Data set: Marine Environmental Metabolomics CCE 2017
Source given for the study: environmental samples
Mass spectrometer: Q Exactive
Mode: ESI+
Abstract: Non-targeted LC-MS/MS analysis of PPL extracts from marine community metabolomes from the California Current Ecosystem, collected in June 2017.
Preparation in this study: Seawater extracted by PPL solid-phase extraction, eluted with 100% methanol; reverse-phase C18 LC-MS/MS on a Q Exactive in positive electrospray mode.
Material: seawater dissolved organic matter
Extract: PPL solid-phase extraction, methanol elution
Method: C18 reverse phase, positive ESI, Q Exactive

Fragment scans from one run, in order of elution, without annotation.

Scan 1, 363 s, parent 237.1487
BEGIN PEAKS
(109.065,45)
(121.065,52)
(135.081,59)
(137.060,58)
(159.117,258)
(163.076,92)
(177.128,93)
(181.086,156)
(219.138,89)
(237.149,1000)
END PEAKS

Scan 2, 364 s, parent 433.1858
BEGIN PEAKS
(295.169,110)
(323.164,127)
(327.160,128)
(341.175,140)
(351.160,133)
(369.170,305)
(387.180,230)
(397.162,134)
(415.176,382)
(433.189,1000)
END PEAKS

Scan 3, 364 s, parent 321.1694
BEGIN PEAKS
(119.086,283)
(145.101,275)
(229.123,264)
(243.139,278)
(257.154,528)
(275.164,389)
(285.148,367)
(303.123,318)
(303.159,668)
(321.170,1000)
END PEAKS

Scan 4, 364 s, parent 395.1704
BEGIN PEAKS
(243.138,358)
(257.153,290)
(285.149,478)
(303.159,445)
(313.143,646)
(331.154,994)
(349.165,433)
(359.149,651)
(377.159,820)
(395.167,1000)
END PEAKS

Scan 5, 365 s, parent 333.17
BEGIN PEAKS
(227.143,205)
(241.123,228)
(241.159,202)
(269.154,395)
(287.128,211)
(287.164,402)
(297.149,231)
(315.123,276)
(315.159,578)
(333.170,1000)
END PEAKS

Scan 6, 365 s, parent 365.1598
BEGIN PEAKS
(255.138,214)
(273.149,266)
(301.143,387)
(301.180,201)
(319.154,307)
(329.138,296)
(329.175,225)
(347.150,453)
(347.187,220)
(365.158,1000)
END PEAKS

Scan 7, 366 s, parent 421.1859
BEGIN PEAKS
(217.179,203)
(269.154,129)
(311.164,142)
(329.175,136)
(339.160,236)
(357.171,273)
(375.182,131)
(385.164,205)
(403.176,344)
(421.187,1000)
END PEAKS

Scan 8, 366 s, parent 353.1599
BEGIN PEAKS
(243.138,471)
(261.147,359)
(271.133,474)
(275.128,353)
(289.144,778)
(307.154,553)
(317.138,713)
(317.174,420)
(335.149,1000)
(353.158,639)
END PEAKS

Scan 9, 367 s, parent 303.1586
BEGIN PEAKS
(169.101,86)
(197.133,90)
(211.148,101)
(219.102,313)
(239.143,112)
(243.138,117)
(257.154,235)
(285.149,184)
(285.184,98)
(303.159,1000)
END PEAKS

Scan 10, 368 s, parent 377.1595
BEGIN PEAKS
(129.055,178)
(285.149,164)
(313.143,229)
(313.180,153)
(315.159,133)
(331.154,236)
(341.176,137)
(359.149,349)
(359.187,159)
(377.159,1000)
END PEAKS

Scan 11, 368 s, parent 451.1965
BEGIN PEAKS
(107.086,301)
(323.165,266)
(327.158,275)
(369.170,332)
(387.182,448)
(405.193,302)
(415.172,366)
(433.186,617)
(447.348,285)
(451.200,1000)
END PEAKS

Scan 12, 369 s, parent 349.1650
BEGIN PEAKS
(225.128,271)
(243.138,281)
(257.154,340)
(267.138,186)
(285.149,502)
(289.143,193)
(303.159,471)
(313.143,246)
(331.154,652)
(349.165,1000)
END PEAKS

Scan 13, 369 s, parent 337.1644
BEGIN PEAKS
(171.117,329)
(227.143,326)
(231.138,359)
(245.154,509)
(255.138,345)
(273.149,796)
(291.159,595)
(301.143,569)
(319.154,923)
(337.164,1000)
END PEAKS

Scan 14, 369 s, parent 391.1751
BEGIN PEAKS
(149.024,726)
(159.117,98)
(281.153,135)
(299.164,122)
(309.148,105)
(327.159,226)
(345.171,218)
(355.154,159)
(373.165,358)
(391.175,1000)
END PEAKS

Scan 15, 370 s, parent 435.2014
BEGIN PEAKS
(109.065,542)
(311.165,445)
(325.181,508)
(353.175,697)
(371.187,982)
(381.168,485)
(389.205,448)
(399.182,784)
(417.150,464)
(417.197,1000)
END PEAKS

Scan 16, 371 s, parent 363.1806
BEGIN PEAKS
(257.154,236)
(271.169,350)
(299.128,232)
(299.164,452)
(317.138,242)
(317.175,400)
(327.159,369)
(345.133,310)
(345.171,603)
(363.180,1000)
END PEAKS

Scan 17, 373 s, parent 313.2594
BEGIN PEAKS
(152.144,169)
(153.128,43)
(170.154,132)
(195.150,42)
(212.176,365)
(236.201,64)
(253.228,89)
(254.212,151)
(296.233,146)
(313.260,1000)
END PEAKS

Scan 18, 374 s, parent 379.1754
BEGIN PEAKS
(255.138,216)
(269.154,338)
(287.164,297)
(297.148,378)
(301.143,247)
(315.159,702)
(333.170,390)
(343.154,405)
(361.165,684)
(379.174,1000)
END PEAKS

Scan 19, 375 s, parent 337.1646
BEGIN PEAKS
(171.117,301)
(227.143,338)
(231.138,365)
(245.154,429)
(255.138,343)
(273.149,857)
(291.159,492)
(301.143,544)
(319.154,959)
(337.164,1000)
END PEAKS

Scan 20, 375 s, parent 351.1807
BEGIN PEAKS
(259.169,408)
(269.153,410)
(287.128,399)
(287.164,622)
(305.138,415)
(305.175,447)
(315.159,551)
(333.133,391)
(333.170,1000)
(351.180,905)
END PEAKS

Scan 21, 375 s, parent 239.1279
BEGIN PEAKS
(85.029,885)
(95.086,374)
(97.065,336)
(107.086,385)
(125.096,1000)
(137.096,854)
(139.076,345)
(179.107,608)
(221.118,641)
(239.128,560)
END PEAKS

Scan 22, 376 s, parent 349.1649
BEGIN PEAKS
(239.144,158)
(243.138,211)
(257.154,274)
(285.149,425)
(303.159,394)
(313.143,254)
(313.179,174)
(331.154,550)
(331.191,167)
(349.165,1000)
END PEAKS

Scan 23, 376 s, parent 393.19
BEGIN PEAKS
(283.165,441)
(311.164,419)
(329.139,605)
(329.176,712)
(347.149,459)
(347.187,424)
(357.170,527)
(375.143,592)
(375.181,741)
(393.191,1000)
END PEAKS

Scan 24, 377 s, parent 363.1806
BEGIN PEAKS
(253.158,205)
(271.169,273)
(281.154,279)
(299.128,205)
(299.164,675)
(317.175,439)
(327.159,344)
(345.133,285)
(345.171,617)
(363.180,1000)
END PEAKS

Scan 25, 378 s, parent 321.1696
BEGIN PEAKS
(159.117,270)
(173.133,222)
(215.143,268)
(257.154,523)
(275.128,266)
(275.164,422)
(285.149,336)
(303.123,258)
(303.159,689)
(321.170,1000)
END PEAKS

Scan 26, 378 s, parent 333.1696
BEGIN PEAKS
(213.127,188)
(227.143,212)
(241.159,205)
(269.154,443)
(287.128,243)
(287.164,407)
(297.148,196)
(315.121,372)
(315.159,436)
(333.170,1000)
END PEAKS

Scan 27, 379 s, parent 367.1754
BEGIN PEAKS
(119.085,443)
(243.138,477)
(257.154,524)
(261.148,434)
(285.149,708)
(303.159,1000)
(321.170,605)
(331.154,825)
(349.165,883)
(367.177,693)
END PEAKS

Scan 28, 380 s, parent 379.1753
BEGIN PEAKS
(255.138,86)
(269.154,104)
(273.149,83)
(287.164,85)
(297.149,119)
(315.159,200)
(333.170,160)
(343.155,134)
(361.166,250)
(379.175,1000)
END PEAKS

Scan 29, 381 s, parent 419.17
BEGIN PEAKS
(119.086,85)
(337.147,86)
(337.178,101)
(355.156,117)
(355.192,154)
(373.163,118)
(383.187,111)
(401.152,187)
(401.204,165)
(419.168,1000)
END PEAKS

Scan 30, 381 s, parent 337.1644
BEGIN PEAKS
(171.117,246)
(227.143,255)
(231.138,308)
(245.154,397)
(255.138,301)
(273.149,629)
(291.159,421)
(301.143,400)
(319.154,810)
(337.164,1000)
END PEAKS

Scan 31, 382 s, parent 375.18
BEGIN PEAKS
(145.102,133)
(265.158,104)
(269.155,106)
(311.164,182)
(329.138,109)
(329.176,222)
(339.160,157)
(357.133,148)
(357.170,455)
(375.180,1000)
END PEAKS

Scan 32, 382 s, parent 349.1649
BEGIN PEAKS
(239.143,192)
(243.138,247)
(257.154,304)
(267.138,195)
(285.148,428)
(303.159,478)
(313.143,249)
(331.154,613)
(331.191,208)
(349.164,1000)
END PEAKS

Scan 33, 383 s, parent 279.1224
BEGIN PEAKS
(141.055,530)
(159.117,308)
(187.112,292)
(193.050,290)
(205.123,297)
(215.107,880)
(233.117,869)
(243.102,682)
(261.112,1000)
(279.123,618)
END PEAKS

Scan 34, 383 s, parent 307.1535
BEGIN PEAKS
(145.102,216)
(159.117,195)
(201.127,201)
(243.139,316)
(261.148,300)
(271.135,244)
(271.165,191)
(289.143,454)
(289.180,295)
(307.153,1000)
END PEAKS

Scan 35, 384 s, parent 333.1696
BEGIN PEAKS
(157.102,155)
(171.117,175)
(227.144,188)
(269.154,296)
(287.128,189)
(287.164,370)
(297.148,229)
(315.122,206)
(315.159,542)
(333.170,1000)
END PEAKS

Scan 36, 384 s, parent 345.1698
BEGIN PEAKS
(239.143,91)
(243.137,82)
(271.170,92)
(281.154,141)
(299.128,82)
(299.164,207)
(309.148,96)
(327.123,84)
(327.159,262)
(345.170,1000)
END PEAKS

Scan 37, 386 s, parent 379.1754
BEGIN PEAKS
(255.138,136)
(269.153,212)
(287.164,151)
(297.148,193)
(301.144,116)
(315.159,384)
(333.170,224)
(343.155,241)
(361.165,376)
(379.174,1000)
END PEAKS

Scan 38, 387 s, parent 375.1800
BEGIN PEAKS
(209.133,106)
(269.153,120)
(283.169,116)
(311.164,244)
(329.137,146)
(329.175,250)
(339.159,153)
(357.133,128)
(357.170,336)
(375.180,1000)
END PEAKS

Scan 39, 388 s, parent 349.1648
BEGIN PEAKS
(243.138,238)
(257.154,292)
(267.138,209)
(285.148,412)
(299.102,248)
(303.159,391)
(313.143,276)
(331.154,580)
(331.192,206)
(349.164,1000)
END PEAKS

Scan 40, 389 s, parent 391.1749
BEGIN PEAKS
(149.024,991)
(167.034,135)
(281.153,143)
(299.164,165)
(327.159,288)
(345.171,189)
(355.192,136)
(373.164,323)
(373.203,139)
(391.174,1000)
END PEAKS

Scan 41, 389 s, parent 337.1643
BEGIN PEAKS
(159.117,257)
(227.143,255)
(231.138,375)
(245.154,411)
(255.138,343)
(273.149,655)
(291.159,510)
(301.143,556)
(319.154,1000)
(337.164,903)
END PEAKS

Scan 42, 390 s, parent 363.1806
BEGIN PEAKS
(253.159,245)
(257.154,199)
(271.169,353)
(281.153,260)
(299.164,501)
(317.175,399)
(327.159,354)
(345.133,193)
(345.171,559)
(363.180,1000)
END PEAKS

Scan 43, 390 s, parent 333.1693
BEGIN PEAKS
(159.117,157)
(227.143,193)
(241.159,181)
(269.154,325)
(287.128,168)
(287.164,408)
(297.148,241)
(315.122,207)
(315.159,524)
(333.169,1000)
END PEAKS

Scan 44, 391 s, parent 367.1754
BEGIN PEAKS
(109.065,362)
(243.139,521)
(257.154,595)
(275.164,461)
(285.149,746)
(303.159,943)
(321.171,599)
(331.154,707)
(349.165,1000)
(367.178,984)
END PEAKS

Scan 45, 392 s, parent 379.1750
BEGIN PEAKS
(255.139,205)
(269.154,229)
(287.164,254)
(297.148,340)
(315.159,589)
(325.143,197)
(333.170,386)
(343.154,479)
(361.165,570)
(379.174,1000)
END PEAKS

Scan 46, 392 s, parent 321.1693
BEGIN PEAKS
(171.117,183)
(215.143,180)
(243.138,216)
(257.154,411)
(261.149,188)
(275.164,427)
(285.149,301)
(303.122,189)
(303.159,565)
(321.169,1000)
END PEAKS

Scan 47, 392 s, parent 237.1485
BEGIN PEAKS
(109.065,36)
(121.065,50)
(135.080,38)
(137.060,52)
(159.117,241)
(163.076,74)
(177.127,68)
(181.086,146)
(219.138,89)
(237.149,1000)
END PEAKS

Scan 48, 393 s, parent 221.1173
BEGIN PEAKS
(83.049,135)
(85.029,391)
(133.101,35)
(137.096,256)
(161.096,1000)
(163.076,147)
(165.055,550)
(175.112,33)
(203.107,526)
(221.117,212)
END PEAKS

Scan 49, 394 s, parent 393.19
BEGIN PEAKS
(269.153,224)
(283.169,242)
(311.164,401)
(329.138,243)
(329.175,509)
(347.183,220)
(357.170,469)
(375.138,347)
(375.183,495)
(393.189,1000)
END PEAKS

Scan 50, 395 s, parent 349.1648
BEGIN PEAKS
(243.138,210)
(257.154,257)
(267.137,182)
(285.148,442)
(303.159,380)
(313.143,315)
(313.180,185)
(331.154,559)
(331.191,221)
(349.164,1000)
END PEAKS

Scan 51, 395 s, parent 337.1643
BEGIN PEAKS
(227.143,306)
(231.139,356)
(245.154,465)
(255.138,300)
(259.133,304)
(273.148,788)
(291.159,511)
(301.143,500)
(319.154,861)
(337.164,1000)
END PEAKS

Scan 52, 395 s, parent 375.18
BEGIN PEAKS
(171.117,93)
(183.117,92)
(255.137,105)
(283.169,132)
(311.164,212)
(329.175,169)
(339.159,139)
(357.132,122)
(357.170,318)
(375.180,1000)
END PEAKS

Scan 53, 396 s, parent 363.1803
BEGIN PEAKS
(257.154,243)
(271.169,251)
(281.154,184)
(299.164,468)
(317.138,159)
(317.175,356)
(327.159,339)
(345.133,186)
(345.170,618)
(363.179,1000)
END PEAKS

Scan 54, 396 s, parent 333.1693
BEGIN PEAKS
(157.102,144)
(171.117,169)
(227.144,157)
(241.159,143)
(269.153,323)
(273.148,127)
(287.164,376)
(297.148,198)
(315.159,498)
(333.169,1000)
END PEAKS

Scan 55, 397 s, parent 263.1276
BEGIN PEAKS
(81.070,142)
(84.081,256)
(98.097,80)
(109.029,1000)
(127.123,83)
(189.127,77)
(217.123,121)
(245.117,100)
(245.154,78)
(263.127,751)
END PEAKS

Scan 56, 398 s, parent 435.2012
BEGIN PEAKS
(107.086,422)
(119.085,374)
(325.180,399)
(343.190,380)
(353.176,577)
(371.186,829)
(381.169,523)
(389.198,557)
(399.180,1000)
(417.191,904)
END PEAKS

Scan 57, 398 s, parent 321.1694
BEGIN PEAKS
(159.117,264)
(161.096,207)
(171.116,208)
(229.159,209)
(257.154,550)
(261.149,268)
(275.164,470)
(285.148,384)
(303.159,777)
(321.169,1000)
END PEAKS

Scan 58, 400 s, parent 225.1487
BEGIN PEAKS
(85.029,1000)
(107.086,477)
(109.101,292)
(121.101,483)
(123.117,382)
(125.096,451)
(139.112,357)
(167.107,448)
(207.138,246)
(225.148,727)
END PEAKS

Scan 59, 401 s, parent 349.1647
BEGIN PEAKS
(243.138,267)
(257.153,331)
(285.149,582)
(285.184,217)
(303.159,468)
(313.143,340)
(313.180,266)
(331.154,667)
(331.191,308)
(349.163,1000)
END PEAKS

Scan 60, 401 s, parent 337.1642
BEGIN PEAKS
(159.117,294)
(227.143,318)
(231.138,435)
(245.154,574)
(255.138,364)
(273.148,781)
(291.159,537)
(301.143,532)
(319.154,1000)
(337.164,968)
END PEAKS

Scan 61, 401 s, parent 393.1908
BEGIN PEAKS
(107.085,260)
(269.153,304)
(283.169,280)
(311.164,369)
(329.175,557)
(347.185,286)
(357.170,554)
(375.142,232)
(375.181,679)
(393.190,1000)
END PEAKS

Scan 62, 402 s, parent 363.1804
BEGIN PEAKS
(171.117,193)
(257.153,242)
(271.169,311)
(285.148,203)
(299.164,476)
(303.159,267)
(317.175,328)
(327.159,346)
(345.170,714)
(363.179,1000)
END PEAKS

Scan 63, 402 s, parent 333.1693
BEGIN PEAKS
(119.086,131)
(171.117,136)
(241.158,165)
(259.169,138)
(269.154,270)
(287.128,126)
(287.164,599)
(297.148,153)
(315.159,404)
(333.169,1000)
END PEAKS

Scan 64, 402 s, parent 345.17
BEGIN PEAKS
(173.097,54)
(239.144,82)
(253.159,85)
(257.153,59)
(281.154,142)
(285.148,80)
(299.164,173)
(309.148,89)
(327.159,253)
(345.169,1000)
END PEAKS

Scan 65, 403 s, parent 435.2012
BEGIN PEAKS
(107.086,357)
(123.081,339)
(145.101,351)
(161.096,357)
(325.180,513)
(353.175,785)
(371.187,935)
(389.196,383)
(399.178,686)
(417.191,1000)
END PEAKS

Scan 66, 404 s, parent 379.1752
BEGIN PEAKS
(255.139,244)
(269.154,286)
(273.148,193)
(287.164,273)
(297.148,252)
(315.159,457)
(333.170,320)
(343.154,363)
(361.165,640)
(379.173,1000)
END PEAKS

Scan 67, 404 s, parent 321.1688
BEGIN PEAKS
(159.117,170)
(215.143,190)
(229.159,151)
(257.154,401)
(261.149,150)
(275.164,375)
(285.148,287)
(303.122,154)
(303.158,548)
(321.169,1000)
END PEAKS

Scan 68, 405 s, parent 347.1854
BEGIN PEAKS
(171.117,177)
(201.127,174)
(283.133,181)
(283.169,472)
(301.143,162)
(301.179,302)
(311.164,453)
(329.138,224)
(329.175,738)
(347.185,1000)
END PEAKS

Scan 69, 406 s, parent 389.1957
BEGIN PEAKS
(163.113,103)
(307.169,128)
(311.164,130)
(325.180,161)
(343.154,105)
(343.191,145)
(353.175,199)
(371.147,100)
(371.186,296)
(389.196,1000)
END PEAKS

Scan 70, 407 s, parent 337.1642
BEGIN PEAKS
(217.123,299)
(227.144,308)
(231.138,359)
(245.154,428)
(255.138,371)
(273.148,788)
(291.159,535)
(301.143,549)
(319.154,1000)
(337.163,751)
END PEAKS

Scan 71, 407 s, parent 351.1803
BEGIN PEAKS
(119.086,315)
(185.133,326)
(245.154,344)
(259.169,393)
(269.153,442)
(287.164,876)
(305.175,555)
(315.159,558)
(333.170,1000)
(351.180,869)
END PEAKS

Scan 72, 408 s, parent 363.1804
BEGIN PEAKS
(239.144,153)
(257.154,189)
(271.169,228)
(281.153,191)
(285.149,157)
(299.164,417)
(317.175,293)
(327.159,330)
(345.170,560)
(363.180,1000)
END PEAKS

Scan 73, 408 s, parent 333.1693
BEGIN PEAKS
(157.102,233)
(159.117,139)
(203.107,202)
(241.159,189)
(269.154,370)
(273.149,146)
(287.164,325)
(297.148,157)
(315.159,492)
(333.169,1000)
END PEAKS

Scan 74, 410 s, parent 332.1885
BEGIN PEAKS
(167.089,174)
(169.105,359)
(184.116,235)
(186.131,120)
(198.149,127)
(202.126,280)
(248.132,1000)
(270.188,94)
(296.167,118)
(332.188,90)
END PEAKS

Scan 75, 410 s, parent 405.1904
BEGIN PEAKS
(107.086,114)
(119.086,111)
(281.153,118)
(295.169,137)
(323.164,118)
(341.175,202)
(359.186,216)
(369.171,184)
(387.180,328)
(405.190,1000)
END PEAKS

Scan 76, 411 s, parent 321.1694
BEGIN PEAKS
(159.117,205)
(215.143,215)
(229.159,230)
(243.137,225)
(257.154,459)
(261.148,236)
(275.164,369)
(285.149,354)
(303.159,590)
(321.169,1000)
END PEAKS

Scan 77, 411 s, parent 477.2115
BEGIN PEAKS
(119.086,218)
(123.080,179)
(135.081,179)
(145.101,181)
(159.081,232)
(161.096,201)
(413.195,209)
(441.193,243)
(459.202,192)
(477.212,1000)
END PEAKS

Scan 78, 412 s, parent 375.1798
BEGIN PEAKS
(145.101,71)
(173.096,72)
(269.153,88)
(283.169,99)
(311.164,177)
(329.175,195)
(339.160,102)
(339.196,74)
(357.170,263)
(375.179,1000)
END PEAKS

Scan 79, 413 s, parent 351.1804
BEGIN PEAKS
(121.102,307)
(227.143,304)
(245.153,416)
(259.170,397)
(269.153,433)
(287.164,869)
(305.175,546)
(315.159,688)
(333.170,1000)
(351.180,925)
END PEAKS

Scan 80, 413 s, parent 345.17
BEGIN PEAKS
(171.115,80)
(211.148,69)
(253.159,82)
(281.153,119)
(285.147,70)
(299.164,195)
(309.147,70)
(327.159,220)
(327.195,83)
(345.169,1000)
END PEAKS

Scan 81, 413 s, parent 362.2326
BEGIN PEAKS
(93.070,287)
(95.086,171)
(107.086,198)
(119.086,143)
(136.112,315)
(149.096,145)
(178.123,289)
(206.154,214)
(344.223,415)
(362.234,1000)
END PEAKS

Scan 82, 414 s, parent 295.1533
BEGIN PEAKS
(121.101,934)
(189.127,507)
(191.107,404)
(207.138,383)
(213.128,369)
(231.138,1000)
(249.148,552)
(259.133,771)
(277.143,963)
(295.154,646)
END PEAKS

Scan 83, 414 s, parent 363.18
BEGIN PEAKS
(157.102,158)
(257.154,177)
(271.169,257)
(281.154,256)
(299.164,369)
(303.158,161)
(317.175,340)
(327.159,282)
(345.170,583)
(363.179,1000)
END PEAKS

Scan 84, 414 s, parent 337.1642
BEGIN PEAKS
(109.101,363)
(159.117,348)
(231.138,433)
(245.154,393)
(259.133,386)
(273.148,668)
(291.159,667)
(301.144,555)
(319.154,980)
(337.163,1000)
END PEAKS

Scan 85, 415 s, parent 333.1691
BEGIN PEAKS
(157.101,170)
(171.117,192)
(227.143,186)
(241.159,166)
(269.154,307)
(287.164,345)
(297.148,173)
(315.159,547)
(315.196,159)
(333.169,1000)
END PEAKS

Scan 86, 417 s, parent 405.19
BEGIN PEAKS
(95.086,113)
(121.101,122)
(281.154,130)
(323.165,157)
(327.160,109)
(341.176,251)
(359.186,160)
(369.171,203)
(387.181,378)
(405.191,1000)
END PEAKS

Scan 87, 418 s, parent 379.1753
BEGIN PEAKS
(269.154,266)
(273.148,216)
(297.148,260)
(315.159,522)
(333.170,299)
(343.154,431)
(343.192,231)
(361.164,759)
(361.203,239)
(379.172,1000)
END PEAKS

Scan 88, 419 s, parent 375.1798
BEGIN PEAKS
(159.117,70)
(269.154,89)
(283.169,99)
(311.164,132)
(315.158,80)
(329.175,164)
(339.160,103)
(357.169,253)
(357.207,80)
(375.179,1000)
END PEAKS

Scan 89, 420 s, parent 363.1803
BEGIN PEAKS
(171.117,142)
(253.159,165)
(257.154,169)
(271.169,240)
(281.154,192)
(299.164,397)
(317.175,308)
(327.159,315)
(345.170,497)
(363.179,1000)
END PEAKS

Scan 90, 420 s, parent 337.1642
BEGIN PEAKS
(213.128,320)
(217.122,310)
(227.143,346)
(231.139,406)
(245.155,445)
(273.149,721)
(291.159,520)
(301.143,371)
(319.154,901)
(337.164,1000)
END PEAKS

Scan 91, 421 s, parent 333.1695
BEGIN PEAKS
(157.101,145)
(171.117,177)
(185.133,137)
(241.159,189)
(259.170,146)
(269.154,345)
(287.164,508)
(297.149,233)
(315.159,400)
(333.169,1000)
END PEAKS

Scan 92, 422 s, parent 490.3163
BEGIN PEAKS
(81.070,35)
(93.070,39)
(110.097,670)
(416.317,81)
(462.323,28)
(472.306,333)
(490.317,1000)
END PEAKS

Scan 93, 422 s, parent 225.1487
BEGIN PEAKS
(95.086,81)
(107.086,127)
(109.101,1000)
(121.101,164)
(147.117,176)
(149.096,255)
(165.128,107)
(189.127,135)
(207.138,152)
(225.149,305)
END PEAKS

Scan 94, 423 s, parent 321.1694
BEGIN PEAKS
(159.117,191)
(173.133,194)
(229.159,227)
(243.139,204)
(257.153,471)
(261.149,202)
(275.164,431)
(285.148,323)
(303.158,676)
(321.169,1000)
END PEAKS

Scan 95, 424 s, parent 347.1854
BEGIN PEAKS
(255.138,106)
(283.133,107)
(283.169,243)
(287.163,102)
(301.143,133)
(301.180,200)
(311.164,152)
(329.137,172)
(329.175,332)
(347.185,1000)
END PEAKS

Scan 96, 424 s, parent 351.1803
BEGIN PEAKS
(101.060,1000)
(245.154,215)
(259.170,237)
(269.153,248)
(287.164,392)
(305.174,287)
(309.170,257)
(315.159,411)
(333.169,545)
(351.179,401)
END PEAKS

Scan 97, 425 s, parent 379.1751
BEGIN PEAKS
(269.154,252)
(287.164,256)
(297.148,267)
(315.159,602)
(333.169,324)
(343.154,401)
(343.192,315)
(361.165,667)
(361.203,299)
(379.172,1000)
END PEAKS

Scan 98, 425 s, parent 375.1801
BEGIN PEAKS
(121.101,95)
(269.154,95)
(283.169,179)
(311.164,155)
(329.175,244)
(339.160,135)
(339.197,103)
(357.170,246)
(357.207,132)
(375.179,1000)
END PEAKS

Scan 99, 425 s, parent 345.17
BEGIN PEAKS
(107.086,58)
(211.148,56)
(271.169,60)
(281.153,99)
(299.164,137)
(309.149,68)
(327.122,68)
(327.160,168)
(327.195,62)
(345.169,1000)
END PEAKS

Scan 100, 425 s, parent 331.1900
BEGIN PEAKS
(83.049,263)
(175.112,264)
(189.127,251)
(213.127,305)
(229.123,371)
(231.138,485)
(271.169,280)
(285.185,564)
(313.179,654)
(331.190,1000)
END PEAKS
